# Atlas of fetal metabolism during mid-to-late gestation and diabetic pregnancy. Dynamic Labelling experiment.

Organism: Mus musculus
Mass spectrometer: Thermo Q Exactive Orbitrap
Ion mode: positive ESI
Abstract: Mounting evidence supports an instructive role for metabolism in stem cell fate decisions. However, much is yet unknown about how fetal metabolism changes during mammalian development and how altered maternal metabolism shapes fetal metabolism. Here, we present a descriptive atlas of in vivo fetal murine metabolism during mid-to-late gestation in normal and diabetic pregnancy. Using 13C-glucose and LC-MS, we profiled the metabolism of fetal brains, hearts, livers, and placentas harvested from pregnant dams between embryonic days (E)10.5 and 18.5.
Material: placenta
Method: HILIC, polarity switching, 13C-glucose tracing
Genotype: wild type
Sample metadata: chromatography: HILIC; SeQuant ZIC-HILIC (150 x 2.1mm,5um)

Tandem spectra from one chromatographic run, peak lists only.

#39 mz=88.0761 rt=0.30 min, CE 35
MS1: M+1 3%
88.0762 100
83.8781 1
70.0658 23

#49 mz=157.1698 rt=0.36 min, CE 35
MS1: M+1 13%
157.1698 100
110.1446 4
95.0542 4
52.9470 3

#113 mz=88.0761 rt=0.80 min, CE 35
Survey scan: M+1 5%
88.0762 100
72.9987 2
70.0658 22
63.0217 1

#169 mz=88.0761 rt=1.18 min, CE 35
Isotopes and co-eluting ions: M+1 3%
88.0762 100
70.0658 22

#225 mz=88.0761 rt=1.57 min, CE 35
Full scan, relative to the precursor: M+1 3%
88.0762 100
70.0658 21
50.9307 1

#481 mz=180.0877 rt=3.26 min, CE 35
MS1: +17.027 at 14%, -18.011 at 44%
180.0882 100
167.5069 6
167.4926 6
114.1385 6
88.7899 6
73.4424 6
67.3032 6
60.3699 5
56.6596 5
54.6996 7

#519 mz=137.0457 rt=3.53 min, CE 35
137.0458 100
113.1239 5
95.0864 10
91.0211 5
90.1182 5
67.0548 5
55.9523 4

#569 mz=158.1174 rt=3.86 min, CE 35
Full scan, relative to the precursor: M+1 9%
158.1448 1
158.1390 1
158.1176 100
158.0960 1
158.0905 1

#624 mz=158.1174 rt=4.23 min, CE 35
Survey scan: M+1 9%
158.1176 100
58.0658 1

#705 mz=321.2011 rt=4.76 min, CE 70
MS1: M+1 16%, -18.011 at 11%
144.1019 2
85.0289 100
60.0815 6

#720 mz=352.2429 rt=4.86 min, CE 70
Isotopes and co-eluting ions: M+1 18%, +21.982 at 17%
118.0865 100
59.0737 5
58.0659 7

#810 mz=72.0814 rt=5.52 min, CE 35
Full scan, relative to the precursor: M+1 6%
72.0814 100
57.0581 25
56.0503 2
